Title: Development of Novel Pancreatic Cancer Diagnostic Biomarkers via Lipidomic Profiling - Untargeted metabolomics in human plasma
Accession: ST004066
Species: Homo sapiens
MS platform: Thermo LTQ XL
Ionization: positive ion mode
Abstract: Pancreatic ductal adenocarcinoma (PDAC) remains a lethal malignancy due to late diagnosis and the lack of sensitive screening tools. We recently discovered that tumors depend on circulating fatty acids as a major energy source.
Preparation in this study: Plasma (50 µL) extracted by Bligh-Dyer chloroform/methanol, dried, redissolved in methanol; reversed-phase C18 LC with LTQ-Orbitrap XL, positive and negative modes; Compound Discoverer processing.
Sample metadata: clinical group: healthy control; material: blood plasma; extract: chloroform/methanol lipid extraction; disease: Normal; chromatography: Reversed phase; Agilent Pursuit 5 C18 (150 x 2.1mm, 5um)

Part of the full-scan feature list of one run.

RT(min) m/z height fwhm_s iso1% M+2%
0.07 260.192 6.0e5 3 - -
0.50 121.122 4.4e7 13 - -
0.71 83.046 6.2e5 7 - -
0.83 260.192 6.3e5 5 - -
0.90 83.046 6.7e5 5 - -
0.98 260.193 6.9e5 6 - -
0.99 121.122 5.4e7 29 - -
0.99 79.075 6.7e6 9 - -
1.07 138.906 1.2e6 3 - -
1.08 96.921 1.2e6 4 - -
1.09 80.947 1.9e6 6 - -
1.11 203.052 2.8e6 11 - -
1.12 118.086 3.1e6 15 - -
1.13 83.046 8.8e6 13 - -
1.16 301.140 1.2e7 15 17 -
1.16 219.026 1.4e6 9 - -
1.17 116.070 2.0e6 11 - -
1.17 281.171 2.9e6 17 - -
1.21 158.963 3.2e6 9 - -
1.21 90.976 4.1e6 11 - -
1.21 317.114 3.8e6 13 - -
1.21 226.951 2.2e6 8 - -
1.21 106.950 1.6e6 9 - -
1.21 242.924 1.4e6 4 - -
1.24 135.002 3.1e6 11 - -
1.26 414.214 1.3e6 5 - -
1.29 132.101 7.6e6 16 - -
1.29 157.083 2.0e6 16 - -
1.30 166.085 2.3e6 15 - -
1.33 245.135 2.3e6 3 - -
1.36 145.017 1.2e6 11 - -
1.39 205.075 1.5e6 11 - -
1.46 229.140 9.7e6 5 - -
1.46 224.185 3.9e6 5 - -
1.47 207.158 1.1e7 5 - -
1.48 205.080 1.6e6 4 - -
1.49 359.203 2.1e6 4 - -
1.49 391.229 1.9e6 3 - -
1.56 135.101 9.3e5 6 - -
1.68 121.122 4.7e7 146 7 -
1.68 376.258 4.2e7 10 22 -
1.68 393.285 2.5e7 15 23 -
1.68 103.111 2.1e7 151 7 -
1.68 61.064 1.3e7 146 - -
1.68 398.240 8.6e6 17 - -
1.68 79.075 4.6e6 113 - -
1.72 399.243 1.9e6 15 - -
1.95 205.074 1.9e6 79 - -
1.95 145.017 1.4e6 77 - -
2.04 316.247 7.7e5 6 - -
2.08 260.193 6.2e5 4 - -
2.20 260.236 3.6e6 7 - -
2.23 135.101 1.2e6 68 - -
2.71 302.143 1.1e6 53 - -
2.79 288.289 4.6e6 9 - -
2.85 313.142 1.3e6 5 - -
2.86 281.171 4.2e6 8 - -
2.87 259.190 1.5e7 9 15 -
2.87 276.216 1.3e6 6 - -
2.87 185.117 1.2e6 6 - -
2.94 205.085 5.4e6 53 - -
3.04 393.310 2.8e7 6 - -
3.04 288.289 2.8e6 9 - -
3.06 394.314 7.3e6 6 - -
3.06 415.292 1.3e6 3 - -
3.10 290.283 4.9e6 8 - -
3.11 279.158 2.6e7 52 17 -
3.11 301.140 8.7e6 46 - -
3.15 302.143 1.4e6 22 - -
3.15 352.306 1.1e6 2 - -
3.16 149.023 3.8e6 54 - -
3.25 199.169 1.4e7 5 13 -
3.25 287.221 1.2e7 5 17 -
3.25 304.247 7.4e6 5 - -
3.25 309.203 6.3e6 6 - -
3.25 111.116 3.3e6 5 - -
3.33 247.226 1.2e6 3 - -
3.35 135.101 7.5e5 23 - -
3.36 281.171 1.1e6 24 - -
3.48 468.307 1.7e6 5 - -
3.48 104.115 1.1e6 43 - -
3.60 494.323 4.8e6 5 22 -
3.63 299.257 8.2e5 6 - -
3.69 316.320 2.5e6 8 - -
3.72 568.338 2.1e6 4 - -
3.73 482.322 1.0e6 3 - -
3.73 544.338 2.5e6 4 - -
3.78 520.338 1.0e7 4 26 -
3.79 214.252 1.2e6 8 - -
3.79 542.320 7.8e5 2 - -
3.81 288.268 1.2e6 5 - -
3.89 281.171 6.7e5 2 - -
3.94 518.320 1.3e6 12 - -
3.97 496.338 3.2e7 7 25 4
4.06 522.354 1.5e7 5 26 -
4.06 318.314 1.9e6 6 - -
4.06 316.320 1.9e6 7 - -
4.11 230.247 4.9e6 15 - -
4.12 301.140 3.9e6 23 - -
4.16 480.343 2.9e6 4 - -
4.16 326.312 1.5e6 9 - -
4.17 256.262 9.1e6 4 - -
4.18 325.309 6.6e6 16 - -
4.18 343.320 4.1e6 15 - -
4.18 283.262 1.2e6 8 - -
4.22 510.354 1.9e6 8 - -
4.23 365.302 1.4e6 10 - -
4.23 199.169 1.0e6 2 - -
4.25 482.360 3.7e6 4 - -
4.26 282.278 1.1e7 4 19 -
4.27 269.226 1.7e6 3 - -
4.28 228.232 2.0e7 4 15 -
4.28 205.085 3.4e6 23 - -
4.28 270.278 3.1e6 4 - -
4.29 346.273 2.2e6 3 - -
4.30 279.158 1.7e7 24 18 -
4.33 508.375 1.8e6 4 - -
4.35 283.274 4.9e6 3 - -
4.35 284.292 1.5e6 2 - -
4.39 546.351 3.7e6 3 29 -
4.41 122.125 1.5e6 23 - -
4.43 524.369 1.2e7 6 29 -
4.47 298.309 1.0e7 3 20 -
4.49 424.341 1.7e6 12 - -
4.52 242.247 4.4e6 4 - -
4.54 270.278 1.4e7 4 18 -
4.54 324.325 1.1e6 2 - -
4.61 413.265 6.9e6 8 23 -
4.63 284.294 5.1e6 3 - -
4.65 391.283 3.1e7 7 27 -
4.67 149.023 4.1e6 22 - -
4.68 473.317 2.3e6 3 - -
4.69 310.310 1.2e7 4 22 -
4.70 371.315 4.5e6 5 - -
4.70 332.291 3.0e6 2 - -
4.73 312.325 3.6e6 4 - -
4.75 298.309 2.2e6 4 - -
4.75 122.125 1.0e6 23 - -
4.76 256.262 4.0e7 5 18 -
4.80 325.309 7.3e5 12 - -
4.81 301.140 2.8e6 13 - -
4.81 336.325 2.4e6 4 - -
4.82 311.305 4.2e6 4 - -
4.82 312.323 1.4e6 3 - -
4.84 199.169 6.5e5 19 - -
4.86 281.171 6.0e5 2 - -
4.94 326.340 1.1e7 4 23 -
4.94 324.326 6.8e5 4 - -
4.99 407.384 2.5e6 11 22 -
4.99 282.278 7.7e5 16 - -
4.99 270.278 3.8e6 4 - -
5.02 298.309 1.2e7 4 21 -
5.03 352.356 9.7e5 3 - -
5.05 312.325 1.1e6 5 - -
5.06 281.171 6.0e5 2 - -
5.14 360.322 4.8e6 5 23 -
5.14 675.674 1.4e6 4 - -
5.15 338.341 3.5e7 6 24 3
5.15 435.358 1.9e7 6 27 -
5.15 323.234 1.7e6 4 - -
5.15 457.340 1.6e6 5 - -
5.16 98.984 1.0e6 3 - -
5.22 340.356 5.8e6 4 22 -
5.22 366.322 1.3e6 3 - -
5.25 391.283 1.3e6 23 - -
5.26 284.294 4.6e7 5 20 2
5.27 400.341 2.0e6 12 - -
5.31 122.125 8.4e5 62 - -
5.32 298.309 1.1e6 4 - -
5.33 340.320 8.1e5 6 - -
5.36 242.283 6.2e6 13 - -
5.38 243.287 1.1e6 12 - -
5.38 302.143 5.6e5 27 - -
5.39 199.169 5.0e5 10 - -
5.41 301.140 3.5e6 52 - -
5.41 281.171 6.3e5 44 - -
5.51 308.294 1.6e6 4 - -
5.56 258.278 2.2e7 22 18 -
5.58 429.371 1.1e6 4 - -
5.63 340.356 1.1e6 4 - -
5.66 426.356 1.9e6 17 - -
5.66 536.429 6.9e5 20 - -
5.67 366.372 9.8e5 3 - -
5.71 675.541 1.2e6 5 38 -
5.80 442.352 1.8e6 5 24 -
5.82 701.556 1.3e6 5 36 -
5.83 312.325 6.0e5 4 - -
5.89 259.281 2.0e6 13 - -
5.89 199.168 4.8e5 40 - -
5.89 302.143 4.6e5 13 - -
5.89 260.192 3.6e5 3 - -
5.90 135.101 3.7e5 26 - -
5.94 209.051 3.5e5 21 - -
5.95 287.220 3.7e5 21 - -
5.98 689.557 4.9e5 3 - -
6.03 368.351 4.7e5 6 - -
6.04 260.193 3.5e5 15 - -
6.13 780.552 5.1e5 5 - -
6.24 663.451 8.3e5 5 47 -
6.27 703.572 2.4e6 5 42 11
